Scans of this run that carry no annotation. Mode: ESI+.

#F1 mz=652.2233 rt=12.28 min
peak,Peak m/z,rel. int.
1,255.2280,4.6
2,337.1026,100.0
3,338.1049,23.0
4,339.1062,6.1
5,369.2379,3.1

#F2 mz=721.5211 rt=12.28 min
peak,Peak m/z,rel. int.
1,281.2441,7.9
2,385.1427,7.3
3,412.3563,8.5
4,447.3122,10.0
5,497.2787,7.7
6,525.3397,7.2
7,609.3964,18.7
8,610.4078,16.1
9,718.5464,8.5
10,721.5164,100.0

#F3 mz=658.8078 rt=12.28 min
peak,Peak m/z,rel. int.
1,117.0896,17.4
2,233.1769,14.7
3,283.2599,31.1
4,309.2766,100.0
5,310.2791,26.9
6,311.2895,57.9
7,367.2711,13.6
8,389.2396,16.1
9,655.5295,23.4
10,656.5099,16.4

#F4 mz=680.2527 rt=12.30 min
peak,Peak m/z,rel. int.
1,117.0873,3.2
2,337.1004,43.3
3,338.1080,10.9
4,365.1345,100.0
5,366.1375,28.7
6,445.2790,3.2
7,563.3738,3.1
8,677.4486,4.1

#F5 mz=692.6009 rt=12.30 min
peak,Peak m/z,rel. int.
1,255.2303,100.0
2,256.2338,30.7
3,283.2601,17.7
4,297.2764,12.9
5,383.2159,5.9
6,404.2533,6.7
7,667.7878,6.6
8,668.1234,6.7
9,689.5160,7.6
10,690.5377,7.7

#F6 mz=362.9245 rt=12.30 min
peak,Peak m/z,rel. int.
1,90.9718,22.1
2,105.0306,83.9
3,123.0390,15.6
4,158.9607,31.3
5,163.0712,100.0
6,164.0746,34.5
7,195.1678,15.8
8,226.9516,23.2
9,243.0957,33.1
10,361.3837,13.0

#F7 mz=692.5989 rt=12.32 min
peak,Peak m/z,rel. int.
1,179.1754,6.2
2,216.9244,5.0
3,255.2281,100.0
4,256.2322,23.0
5,267.1522,4.3
6,283.2603,17.2
7,668.4595,6.7
8,689.4797,5.0
9,689.5267,4.6
10,692.5939,4.4

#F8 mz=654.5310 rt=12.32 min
peak,Peak m/z,rel. int.
1,309.2741,3.9
2,337.1040,100.0
3,338.1039,48.4
4,339.1050,3.9
5,343.2278,3.1
6,369.2397,13.3
7,651.5443,4.6
8,652.5592,3.5
9,654.5311,17.6

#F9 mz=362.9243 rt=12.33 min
peak,Peak m/z,rel. int.
1,105.0298,69.3
2,135.0399,5.7
3,163.0718,100.0
4,164.0780,9.2
5,165.0717,7.0
6,225.1573,7.8
7,243.0950,35.0
8,324.1607,5.3
9,360.3216,7.7

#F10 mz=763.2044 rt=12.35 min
peak,Peak m/z,rel. int.
1,117.0883,71.9
2,157.1198,69.4
3,175.1293,100.0
4,186.1201,58.8
5,233.1721,78.6
6,447.2911,60.3
7,467.3104,53.4
8,563.3723,63.7
9,679.4512,50.7
10,737.4995,67.0

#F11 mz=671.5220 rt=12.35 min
peak,Peak m/z,rel. int.
1,217.1942,13.0
2,309.2809,20.5
3,365.1388,17.1
4,386.2483,16.6
5,387.2495,84.5
6,388.2477,14.8
7,667.7757,27.4
8,668.1135,30.1
9,669.5128,14.3
10,671.5181,100.0

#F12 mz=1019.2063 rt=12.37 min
peak,Peak m/z,rel. int.
1,175.1294,25.2
2,273.1846,21.8
3,291.2144,22.9
4,1015.2349,32.2
5,1015.7767,19.7
6,1016.2325,89.5
7,1016.7262,100.0
8,1017.2327,66.1
9,1017.6864,45.1
10,1019.2105,97.0

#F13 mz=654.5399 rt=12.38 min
peak,Peak m/z,rel. int.
1,309.2765,6.1
2,337.1025,100.0
3,338.1057,39.9
4,339.1100,6.9
5,343.2237,4.2
6,369.2398,4.7
7,371.2472,4.1
8,651.4948,3.2
9,651.5545,7.5
10,654.5339,21.5

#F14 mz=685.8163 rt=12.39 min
peak,Peak m/z,rel. int.
1,115.0698,55.6
2,117.0868,63.4
3,157.1187,65.9
4,175.1301,100.0
5,186.1211,73.6
6,233.1727,92.7
7,389.2508,62.7
8,447.2892,85.2
9,505.3332,65.3
10,563.3742,72.0

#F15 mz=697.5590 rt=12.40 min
peak,Peak m/z,rel. int.
1,226.9490,6.3
2,255.2226,11.1
3,257.2366,4.9
4,267.1480,5.2
5,289.1023,5.4
6,413.2702,5.6
7,694.6159,4.8
8,695.5213,9.2
9,695.5827,32.5
10,697.5606,100.0

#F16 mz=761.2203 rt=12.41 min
peak,Peak m/z,rel. int.
1,117.0877,65.1
2,175.1296,58.8
3,215.1419,64.8
4,233.1718,100.0
5,273.1862,39.6
6,389.2481,33.5
7,445.2320,30.6
8,505.3346,47.3
9,563.3792,36.6
10,679.4609,29.8

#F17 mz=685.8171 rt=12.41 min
peak,Peak m/z,rel. int.
1,117.0870,63.1
2,175.1297,80.4
3,186.1206,50.7
4,233.1739,100.0
5,389.2500,49.8
6,447.2910,52.9
7,505.3305,56.6
8,563.3807,58.0
9,621.4196,43.2
10,679.4541,68.6

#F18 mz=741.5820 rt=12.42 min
peak,Peak m/z,rel. int.
1,151.1443,15.5
2,255.2345,28.6
3,256.2356,33.7
4,307.2653,22.4
5,411.3617,13.5
6,412.3693,11.7
7,638.9357,10.6
8,739.5024,11.7
9,739.6085,46.3
10,741.5767,100.0

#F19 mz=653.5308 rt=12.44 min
peak,Peak m/z,rel. int.
1,337.1023,100.0
2,338.1061,16.2
3,651.5486,3.4
4,653.5320,21.9

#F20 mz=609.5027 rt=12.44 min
peak,Peak m/z,rel. int.
1,153.0844,12.5
2,255.2277,12.8
3,283.2613,41.1
4,299.1526,10.8
5,311.1935,13.1
6,337.1017,18.6
7,355.0678,9.6
8,373.0784,11.2
9,607.5001,12.2
10,609.5052,100.0

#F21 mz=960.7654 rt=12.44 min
peak,Peak m/z,rel. int.
1,111.0760,7.2
2,195.0908,7.2
3,226.9454,9.8
4,309.2762,100.0
5,310.2781,19.2
6,641.4816,7.0
7,646.4966,8.7
8,720.4785,7.2
9,958.7217,9.0
10,960.7604,28.2

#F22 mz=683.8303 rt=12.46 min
peak,Peak m/z,rel. int.
1,117.0868,80.0
2,175.1304,100.0
3,186.1216,61.1
4,233.1725,63.9
5,365.1352,45.3
6,389.2510,46.6
7,447.2910,84.0
8,505.3351,79.5
9,563.3734,60.4
10,679.4584,56.1

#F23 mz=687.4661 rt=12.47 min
peak,Peak m/z,rel. int.
1,175.1308,54.3
2,380.2418,36.2
3,389.2485,64.4
4,409.2671,33.9
5,447.2903,78.0
6,505.3317,45.7
7,563.3763,41.1
8,621.4099,34.7
9,679.4539,59.7
10,687.4643,100.0

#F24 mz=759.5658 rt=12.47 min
peak,Peak m/z,rel. int.
1,117.0865,83.1
2,175.1287,85.4
3,233.1736,100.0
4,291.2138,32.5
5,445.2302,30.2
6,447.2918,45.9
7,505.3372,57.5
8,563.3777,38.5
9,621.4161,53.2
10,757.5595,37.5

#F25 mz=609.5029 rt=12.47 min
peak,Peak m/z,rel. int.
1,119.0853,8.4
2,283.2574,29.7
3,299.1610,10.9
4,327.2284,7.9
5,337.1019,14.7
6,338.1098,9.5
7,607.4001,7.1
8,607.4915,8.3
9,607.5286,12.4
10,609.5053,100.0

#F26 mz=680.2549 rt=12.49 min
peak,Peak m/z,rel. int.
1,117.0878,6.5
2,175.1335,5.6
3,337.1017,36.4
4,338.1040,9.5
5,365.1337,100.0
6,366.1369,16.4
7,447.2934,5.7
8,505.3354,7.0
9,563.3744,5.5
10,621.4189,7.7

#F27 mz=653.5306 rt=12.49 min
peak,Peak m/z,rel. int.
1,337.1040,100.0
2,338.1071,21.4
3,339.1110,3.5
4,651.5621,6.5
5,653.5322,34.7

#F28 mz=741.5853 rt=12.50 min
peak,Peak m/z,rel. int.
1,133.0961,11.2
2,139.1190,12.1
3,257.2281,12.0
4,307.2572,16.0
5,343.1792,12.5
6,397.3789,12.0
7,403.2618,17.0
8,455.2386,21.7
9,739.5887,42.7
10,741.5821,100.0

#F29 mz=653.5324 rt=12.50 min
peak,Peak m/z,rel. int.
1,337.1032,100.0
2,338.1068,18.8
3,651.5517,3.9
4,653.5319,33.0

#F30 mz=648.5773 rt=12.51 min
peak,Peak m/z,rel. int.
1,255.2314,37.7
2,256.2344,4.9
3,283.2622,3.7
4,337.1033,100.0
5,338.1083,10.8

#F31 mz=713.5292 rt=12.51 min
peak,Peak m/z,rel. int.
1,345.2161,9.6
2,401.2311,100.0
3,402.2272,10.3
4,403.2533,8.7
5,406.4132,8.4
6,467.8255,8.4
7,687.1490,9.2
8,711.4863,8.8
9,711.5726,23.0
10,713.5290,50.6

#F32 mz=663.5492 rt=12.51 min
peak,Peak m/z,rel. int.
1,113.0589,13.6
2,117.0876,25.7
3,311.2970,43.1
4,351.2260,16.4
5,495.2695,14.1
6,551.3322,32.7
7,552.3305,26.5
8,607.3998,18.1
9,661.5473,17.7
10,663.5521,100.0

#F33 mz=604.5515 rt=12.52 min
peak,Peak m/z,rel. int.
1,145.1032,7.2
2,147.1195,9.3
3,177.1711,8.1
4,255.2290,100.0
5,256.2382,15.8
6,283.2589,23.7
7,290.1863,8.7
8,365.1321,48.8
9,366.1365,27.6
10,387.9809,11.0

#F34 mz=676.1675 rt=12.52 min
peak,Peak m/z,rel. int.
1,117.0884,5.7
2,175.1306,7.3
3,226.9504,9.4
4,233.1749,7.2
5,337.1020,54.2
6,365.1335,100.0
7,366.1378,7.7
8,607.3885,8.2
9,663.4577,11.5
10,674.4953,5.5

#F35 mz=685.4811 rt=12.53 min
peak,Peak m/z,rel. int.
1,175.1292,100.0
2,186.1214,74.3
3,215.1416,61.4
4,233.1723,94.6
5,389.2504,68.1
6,447.2905,83.0
7,505.3345,90.2
8,563.3737,58.2
9,621.4140,68.6
10,679.4584,74.4

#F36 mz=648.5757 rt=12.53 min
peak,Peak m/z,rel. int.
1,255.2289,37.5
2,256.2316,4.9
3,283.2617,8.8
4,337.1028,100.0
5,338.1069,10.8

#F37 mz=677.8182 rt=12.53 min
peak,Peak m/z,rel. int.
1,175.1299,7.6
2,337.1025,44.6
3,338.1089,11.5
4,365.1336,100.0
5,366.1389,17.7
6,551.3274,6.9
7,607.3871,15.1
8,608.3978,5.1
9,663.4516,40.4
10,664.4557,13.4

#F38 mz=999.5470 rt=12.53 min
peak,Peak m/z,rel. int.
1,337.1015,100.0
2,338.1064,23.2
3,685.4330,10.7
4,686.4304,5.1

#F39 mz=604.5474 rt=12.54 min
peak,Peak m/z,rel. int.
1,95.0778,11.5
2,211.1767,11.7
3,255.2297,100.0
4,255.3161,9.0
5,261.1140,15.3
6,283.2556,16.5
7,290.1694,9.8
8,303.1955,10.2
9,365.1348,48.2
10,366.1303,9.5

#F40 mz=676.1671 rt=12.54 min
peak,Peak m/z,rel. int.
1,117.0884,7.1
2,226.9520,6.0
3,233.1751,6.5
4,337.1044,52.6
5,338.1047,4.6
6,365.1345,100.0
7,366.1392,11.3
8,389.2500,4.6
9,607.3907,8.1
10,663.4552,24.1

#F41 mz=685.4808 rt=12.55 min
peak,Peak m/z,rel. int.
1,117.0873,89.4
2,175.1305,100.0
3,186.1212,60.3
4,233.1733,74.8
5,389.2517,60.3
6,447.2939,85.5
7,505.3335,78.2
8,563.3770,64.4
9,621.4174,63.7
10,679.4592,73.6

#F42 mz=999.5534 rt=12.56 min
peak,Peak m/z,rel. int.
1,337.1030,100.0
2,338.1058,23.8
3,685.4321,10.7
4,686.4286,4.3

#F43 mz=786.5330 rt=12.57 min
peak,Peak m/z,rel. int.
1,124.0831,100.0
2,125.0992,5.6
3,221.1132,5.3
4,251.2557,6.0
5,307.2695,7.1
6,445.2288,15.5
7,721.6293,6.6
8,782.5789,6.1
9,783.5671,10.5
10,784.5831,8.2

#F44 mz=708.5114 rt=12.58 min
peak,Peak m/z,rel. int.
1,365.1344,100.0
2,366.1369,18.1
3,495.2643,32.7
4,496.2679,14.5
5,551.3242,64.2
6,552.3315,19.8
7,607.3889,63.7
8,608.3906,19.8
9,663.4547,49.0
10,664.4559,14.1

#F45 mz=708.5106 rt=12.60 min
peak,Peak m/z,rel. int.
1,365.1339,100.0
2,366.1374,23.8
3,495.2650,42.0
4,496.2684,10.4
5,551.3279,54.8
6,552.3268,22.8
7,607.3911,58.6
8,608.3927,19.5
9,663.4542,40.2
10,664.4596,23.8

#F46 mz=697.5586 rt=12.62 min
peak,Peak m/z,rel. int.
1,107.0795,11.3
2,255.2314,13.5
3,256.2326,8.8
4,267.1535,7.6
5,307.2591,10.8
6,551.3277,9.4
7,679.6565,6.8
8,694.6142,8.4
9,695.5766,37.7
10,697.5638,100.0

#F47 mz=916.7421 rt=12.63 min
peak,Peak m/z,rel. int.
1,227.1743,4.8
2,233.1706,7.9
3,283.1748,4.6
4,309.2751,100.0
5,310.2796,35.4
6,365.1353,7.3
7,545.3540,4.7
8,572.3978,5.6
9,914.7002,6.7
10,916.7506,26.5

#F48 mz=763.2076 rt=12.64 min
peak,Peak m/z,rel. int.
1,117.0879,85.7
2,157.1196,47.6
3,175.1286,100.0
4,186.1211,67.9
5,233.1742,73.1
6,291.2115,38.6
7,409.2654,38.3
8,447.2900,43.7
9,621.4149,56.6
10,737.5014,55.9

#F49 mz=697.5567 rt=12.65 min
peak,Peak m/z,rel. int.
1,255.2337,9.6
2,283.2647,9.5
3,308.2678,13.0
4,397.2679,14.1
5,401.2233,11.7
6,411.2547,10.3
7,437.2942,9.0
8,563.3685,8.8
9,695.5892,25.2
10,697.5551,100.0

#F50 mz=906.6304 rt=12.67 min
peak,Peak m/z,rel. int.
1,301.1761,12.1
2,337.0995,11.5
3,353.2011,11.1
4,434.2914,11.2
5,505.3396,11.2
6,838.6341,100.0
7,839.6384,33.7
8,839.7013,12.6
9,903.6741,22.8
10,903.7442,11.5

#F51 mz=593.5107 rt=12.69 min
peak,Peak m/z,rel. int.
1,77.0341,5.5
2,120.0815,4.1
3,183.1485,4.1
4,239.1566,4.9
5,309.2769,4.5
6,310.3057,7.5
7,311.1938,7.7
8,337.1035,4.1
9,590.5659,5.0
10,593.5098,100.0

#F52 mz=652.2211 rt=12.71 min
peak,Peak m/z,rel. int.
1,255.2298,5.3
2,337.1023,100.0
3,338.1085,18.6
4,339.1113,3.8

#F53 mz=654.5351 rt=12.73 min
peak,Peak m/z,rel. int.
1,317.1725,4.2
2,337.1017,100.0
3,338.1072,33.0
4,339.1101,6.7
5,651.5445,4.7
6,652.5590,4.8
7,654.5409,12.0

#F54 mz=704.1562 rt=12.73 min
peak,Peak m/z,rel. int.
1,226.9472,6.5
2,233.1710,6.2
3,307.2613,8.8
4,365.1352,100.0
5,366.1349,11.6
6,467.3193,5.8
7,663.4501,6.9
8,675.4175,5.2
9,701.5539,7.2
10,702.5483,5.5

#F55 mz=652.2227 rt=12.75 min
peak,Peak m/z,rel. int.
1,255.2294,5.4
2,337.1035,100.0
3,338.1063,21.8

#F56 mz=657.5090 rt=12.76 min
peak,Peak m/z,rel. int.
1,307.2591,24.1
2,317.1706,100.0
3,345.1996,13.5
4,371.2542,14.4
5,445.2210,15.0
6,653.5320,16.6
7,654.5303,80.3
8,655.4944,17.4
9,655.5415,50.2
10,657.5087,44.9

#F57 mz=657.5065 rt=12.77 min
peak,Peak m/z,rel. int.
1,307.2596,35.1
2,310.2864,11.9
3,311.2913,19.8
4,317.1703,100.0
5,318.1733,25.6
6,319.1805,9.8
7,347.2170,14.3
8,654.5293,77.8
9,655.5345,26.2
10,657.5103,32.3

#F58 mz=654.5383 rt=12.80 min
peak,Peak m/z,rel. int.
1,153.0849,3.5
2,307.2614,4.5
3,317.1703,13.5
4,337.1031,100.0
5,338.1076,39.9
6,339.1091,9.2
7,651.5491,12.9
8,652.5507,9.7
9,654.5388,21.9

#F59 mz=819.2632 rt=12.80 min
peak,Peak m/z,rel. int.
1,117.0869,19.4
2,157.1178,25.2
3,273.1822,24.1
4,636.5858,40.4
5,654.5999,100.0
6,655.5981,33.2
7,795.5450,20.5
8,815.6936,21.2
9,816.6926,25.3
10,817.7032,24.7

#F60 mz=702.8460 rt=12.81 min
peak,Peak m/z,rel. int.
1,117.0863,25.6
2,175.1380,26.5
3,226.9471,33.1
4,233.1728,16.0
5,291.2125,16.4
6,307.2640,38.2
7,311.2921,17.7
8,365.1337,100.0
9,553.3659,16.1
10,677.4413,30.5

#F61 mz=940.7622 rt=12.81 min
peak,Peak m/z,rel. int.
1,214.1743,7.8
2,281.2433,8.3
3,283.2235,10.4
4,283.2586,100.0
5,284.2623,14.0
6,413.3760,8.2
7,595.4639,10.6
8,676.4948,7.4
9,937.7106,14.1
10,940.7678,56.7

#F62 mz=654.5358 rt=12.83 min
peak,Peak m/z,rel. int.
1,183.0957,4.3
2,195.0952,3.8
3,317.1720,8.2
4,337.1021,100.0
5,338.1062,35.0
6,339.1122,4.9
7,371.2619,3.8
8,651.5483,10.8
9,652.5591,5.5
10,654.5322,16.0

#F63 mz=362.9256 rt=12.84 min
peak,Peak m/z,rel. int.
1,90.9723,7.8
2,105.0273,100.0
3,106.0306,13.5
4,107.0351,6.0
5,158.9585,5.3
6,163.0712,22.6
7,164.0757,17.6
8,226.9412,5.6
9,266.1349,5.5
10,307.1077,6.0

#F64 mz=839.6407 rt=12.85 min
peak,Peak m/z,rel. int.
1,87.0422,27.0
2,233.1696,36.7
3,311.2914,60.0
4,312.2924,25.3
5,380.2490,26.6
6,467.3015,26.6
7,705.6359,21.1
8,795.5470,30.9
9,837.6560,53.5
10,839.6365,100.0

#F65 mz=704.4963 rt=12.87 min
peak,Peak m/z,rel. int.
1,117.0902,8.7
2,175.1291,7.8
3,215.1590,7.4
4,233.1730,11.3
5,307.2567,9.0
6,365.1327,100.0
7,366.1375,15.6
8,467.3029,15.5
9,561.3514,8.3
10,622.4192,8.2

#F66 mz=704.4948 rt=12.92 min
peak,Peak m/z,rel. int.
1,117.0874,16.8
2,175.1290,11.1
3,233.1719,12.7
4,307.2602,8.6
5,365.1347,100.0
6,379.2492,7.7
7,389.2546,10.3
8,467.3118,7.5
9,505.3247,12.4
10,621.4219,9.7

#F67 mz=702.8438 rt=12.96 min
peak,Peak m/z,rel. int.
1,115.0692,37.9
2,117.0886,64.6
3,175.1275,67.9
4,233.1718,52.9
5,365.1325,100.0
6,447.2922,51.5
7,505.3328,42.1
8,563.3810,47.0
9,621.4222,49.2
10,679.4662,40.1

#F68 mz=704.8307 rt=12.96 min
peak,Peak m/z,rel. int.
1,117.0874,7.9
2,157.1177,7.2
3,175.1286,19.3
4,233.1750,13.3
5,273.1853,7.8
6,302.2090,7.4
7,365.1355,100.0
8,366.1335,12.9
9,389.2478,9.4
10,563.3765,7.7

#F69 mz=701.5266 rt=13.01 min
peak,Peak m/z,rel. int.
1,117.0857,100.0
2,157.1165,27.7
3,175.1309,63.2
4,215.1440,29.6
5,233.1716,59.5
6,447.2890,50.5
7,505.3381,62.6
8,563.3782,35.8
9,621.4200,27.5
10,679.4488,30.6

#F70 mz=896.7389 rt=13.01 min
peak,Peak m/z,rel. int.
1,93.0702,6.5
2,131.0652,6.0
3,271.2645,7.1
4,283.2601,100.0
5,284.2587,12.7
6,337.1044,11.5
7,415.3395,7.0
8,838.6409,6.7
9,893.6854,9.0
10,896.7448,41.5

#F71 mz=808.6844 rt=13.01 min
peak,Peak m/z,rel. int.
1,133.0940,8.6
2,135.1109,7.5
3,283.2607,100.0
4,284.2581,6.6
5,327.2752,6.6
6,453.2890,6.5
7,686.4317,6.9
8,805.5980,10.9
9,805.6406,11.6
10,808.6786,21.9

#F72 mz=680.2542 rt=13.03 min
peak,Peak m/z,rel. int.
1,337.1032,49.0
2,338.1089,7.1
3,365.1348,100.0
4,366.1390,22.0

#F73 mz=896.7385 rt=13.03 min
peak,Peak m/z,rel. int.
1,123.0401,5.6
2,127.1453,5.9
3,159.0982,5.4
4,183.2040,7.1
5,227.9505,5.4
6,283.2612,100.0
7,284.2640,12.3
8,415.3351,5.2
9,893.7141,9.2
10,894.6675,10.0

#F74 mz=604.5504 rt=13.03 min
peak,Peak m/z,rel. int.
1,201.1686,10.0
2,255.2286,100.0
3,256.2307,21.8
4,283.2612,7.9
5,291.1908,9.1
6,315.0959,8.8
7,337.1071,7.9
8,365.1330,21.0
9,366.1382,8.1
10,602.4757,12.8

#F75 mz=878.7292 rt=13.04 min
peak,Peak m/z,rel. int.
1,105.0682,17.2
2,117.0863,26.9
3,157.1180,12.8
4,199.1454,12.8
5,233.1752,13.4
6,235.1620,13.7
7,309.2776,100.0
8,310.2759,21.5
9,441.3557,13.9
10,878.7250,61.2

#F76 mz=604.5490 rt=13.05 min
peak,Peak m/z,rel. int.
1,209.0775,5.7
2,255.2302,100.0
3,256.2371,13.1
4,267.1594,5.8
5,291.1902,8.8
6,297.2719,7.1
7,337.1002,5.9
8,365.1364,33.9
9,366.1358,6.8
10,395.3657,5.8

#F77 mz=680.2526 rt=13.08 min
peak,Peak m/z,rel. int.
1,337.1021,47.6
2,338.1064,11.3
3,365.1336,100.0
4,366.1368,25.0
5,367.1386,4.3

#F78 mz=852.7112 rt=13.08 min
peak,Peak m/z,rel. int.
1,283.2603,100.0
2,284.2619,12.9
3,362.9408,4.9
4,513.3681,4.8
5,565.3999,4.7
6,566.4233,5.1
7,567.4286,5.8
8,849.6755,12.3
9,850.6912,8.1
10,852.7131,29.2

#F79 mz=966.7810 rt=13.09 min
peak,Peak m/z,rel. int.
1,143.1020,10.1
2,177.1099,10.5
3,226.9424,11.4
4,227.2010,8.9
5,274.2416,8.9
6,309.2775,100.0
7,310.2804,15.1
8,963.7512,10.6
9,964.7272,11.7
10,966.7753,47.3

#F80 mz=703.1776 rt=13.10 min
peak,Peak m/z,rel. int.
1,117.0885,58.1
2,175.1291,100.0
3,186.1214,51.7
4,215.1418,46.8
5,233.1727,78.1
6,365.1347,86.8
7,447.2918,68.8
8,505.3328,64.9
9,563.3762,52.3
10,621.4177,43.9

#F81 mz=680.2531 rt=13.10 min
peak,Peak m/z,rel. int.
1,337.1022,41.5
2,338.1062,9.6
3,365.1335,100.0
4,366.1371,22.3

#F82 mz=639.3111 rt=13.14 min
peak,Peak m/z,rel. int.
1,230.9806,11.3
2,283.2613,14.9
3,301.1723,10.8
4,325.1962,100.0
5,326.1950,27.2
6,329.2005,9.8
7,337.1026,72.9
8,338.1060,17.3
9,637.5173,11.2
10,637.5526,8.6

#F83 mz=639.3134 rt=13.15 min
peak,Peak m/z,rel. int.
1,283.2702,11.5
2,301.1774,6.6
3,309.2760,6.6
4,325.1970,100.0
5,326.1961,9.3
6,337.1030,49.7
7,338.1038,18.0
8,353.2440,9.6
9,365.1346,12.1
10,637.4938,6.3

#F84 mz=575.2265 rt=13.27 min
peak,Peak m/z,rel. int.
1,233.0768,7.2
2,261.1055,58.5
3,265.1499,7.1
4,300.8964,8.9
5,337.1041,100.0
6,338.1055,17.4
7,365.1335,69.7
8,366.1332,10.5
9,367.1434,12.1
10,371.1639,4.9

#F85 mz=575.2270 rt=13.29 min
peak,Peak m/z,rel. int.
1,111.0762,3.6
2,164.9136,3.6
3,232.9002,5.8
4,261.1058,44.1
5,262.1112,9.4
6,337.1025,100.0
7,338.1060,27.8
8,365.1338,55.8
9,366.1390,23.4
10,367.1440,5.7

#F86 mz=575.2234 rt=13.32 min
peak,Peak m/z,rel. int.
1,231.0813,3.6
2,233.0742,5.7
3,261.1067,41.2
4,262.1086,5.8
5,337.1042,100.0
6,338.1062,20.3
7,365.0871,4.6
8,365.1340,56.2
9,366.1407,13.5

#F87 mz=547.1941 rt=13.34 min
peak,Peak m/z,rel. int.
1,233.0775,20.3
2,337.1013,100.0
3,338.1068,19.8

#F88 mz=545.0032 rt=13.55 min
peak,Peak m/z,rel. int.
1,149.0541,4.0
2,215.0236,5.2
3,233.0732,7.1
4,267.0494,6.4
5,337.1032,100.0
6,338.1095,18.3
7,389.0813,4.1
8,399.0691,16.9
9,400.0785,6.5
10,417.0788,9.5

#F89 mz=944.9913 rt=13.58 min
peak,Peak m/z,rel. int.
1,93.0656,45.4
2,233.0853,33.0
3,318.7841,29.8
4,341.1922,32.3
5,389.2510,48.2
6,407.0526,37.2
7,573.3591,29.1
8,709.5641,28.7
9,789.5222,31.9
10,944.9958,100.0

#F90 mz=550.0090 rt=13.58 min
peak,Peak m/z,rel. int.
1,95.0076,6.4
2,115.9577,13.1
3,117.9574,4.1
4,131.9698,6.0
5,133.9657,20.3
6,151.9771,4.9
7,233.0743,21.3
8,337.1025,100.0
9,338.1062,28.3
10,399.0683,5.5

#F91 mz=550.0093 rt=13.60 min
peak,Peak m/z,rel. int.
1,115.9555,15.8
2,133.9662,7.1
3,151.9793,4.6
4,233.0713,9.6
5,337.1031,100.0
6,338.1046,27.1
7,339.1099,5.2
8,508.9864,4.6
9,526.9967,15.1
10,528.0016,3.5

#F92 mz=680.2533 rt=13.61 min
peak,Peak m/z,rel. int.
1,337.1012,45.8
2,338.1042,6.2
3,365.1342,100.0
4,366.1366,22.2
5,367.1374,3.2

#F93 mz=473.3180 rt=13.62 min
peak,Peak m/z,rel. int.
1,149.0609,9.8
2,200.0551,32.9
3,201.9825,10.3
4,220.9357,9.0
5,254.8518,10.7
6,267.1114,14.2
7,268.1203,11.6
8,269.1283,9.0
9,271.0316,9.3
10,473.3184,100.0

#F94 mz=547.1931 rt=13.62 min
peak,Peak m/z,rel. int.
1,115.9559,4.8
2,153.9792,3.4
3,215.0159,3.8
4,233.0865,7.8
5,337.1035,100.0
6,338.1069,25.1
7,371.0765,3.7
8,399.0713,10.8
9,417.0899,5.3
10,528.0352,3.4

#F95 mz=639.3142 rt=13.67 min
peak,Peak m/z,rel. int.
1,105.0305,5.0
2,149.0520,4.6
3,325.1965,100.0
4,326.1984,23.9
5,337.1017,69.8
6,338.1102,11.2
7,474.8129,6.1
8,490.7177,5.0
9,509.7101,4.7
10,533.8296,5.8

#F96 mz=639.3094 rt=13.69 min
peak,Peak m/z,rel. int.
1,105.0275,6.0
2,269.1349,5.1
3,325.1959,100.0
4,326.1940,22.3
5,337.1009,78.6
6,337.2770,4.9
7,338.1031,22.5
8,390.8831,6.1
9,427.1631,5.0
10,470.9609,4.8

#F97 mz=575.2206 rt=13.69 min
peak,Peak m/z,rel. int.
1,212.9828,5.2
2,233.0728,5.5
3,259.0929,5.0
4,261.1066,38.7
5,318.8312,5.0
6,337.1041,100.0
7,338.1054,35.7
8,365.1344,73.2
9,366.1324,11.8
10,367.1422,8.2

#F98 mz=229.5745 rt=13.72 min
peak,Peak m/z,rel. int.
1,105.0303,100.0
2,111.9765,8.5
3,113.9580,15.7
4,131.9693,18.6
5,137.9723,9.7
6,146.0896,10.6
7,149.0556,79.4
8,177.9167,9.3
9,178.9966,11.0
10,215.0256,17.7

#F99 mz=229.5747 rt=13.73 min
peak,Peak m/z,rel. int.
1,77.0369,12.7
2,105.0281,100.0
3,116.9615,10.6
4,130.9754,16.4
5,149.0567,34.5
6,150.0627,15.6
7,178.9958,10.6
8,197.0090,19.1
9,204.9439,13.0
10,215.0223,29.1

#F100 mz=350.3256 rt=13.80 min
peak,Peak m/z,rel. int.
1,105.0291,24.9
2,149.0554,7.2
3,163.0726,100.0
4,164.0748,5.8
5,215.0191,10.4
6,248.8954,4.5
7,327.1588,9.1
8,331.2108,10.6
9,333.2467,7.1
10,347.1852,6.7

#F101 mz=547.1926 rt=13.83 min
peak,Peak m/z,rel. int.
1,233.0765,14.0
2,337.1027,100.0
3,338.1077,14.6

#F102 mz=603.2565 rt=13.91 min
peak,Peak m/z,rel. int.
1,97.0222,8.9
2,163.0716,12.0
3,243.1028,7.3
4,261.1104,23.7
5,261.1703,9.3
6,337.0944,15.2
7,365.1349,100.0
8,366.1349,30.4
9,385.4359,7.0
10,402.8253,12.6

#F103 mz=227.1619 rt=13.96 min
peak,Peak m/z,rel. int.
1,77.0344,22.4
2,91.0539,10.5
3,105.0298,100.0
4,147.9807,8.3
5,149.0595,16.1
6,150.0573,6.4
7,179.0014,9.7
8,197.0042,7.0
9,202.0142,8.4
10,219.8639,8.8

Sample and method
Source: Homo sapiens
Acquired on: maXis
Study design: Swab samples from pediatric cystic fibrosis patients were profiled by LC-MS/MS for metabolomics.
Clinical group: pediatric cystic fibrosis
Method: maXis LC-MS/MS
Project: Pediatric CF samples
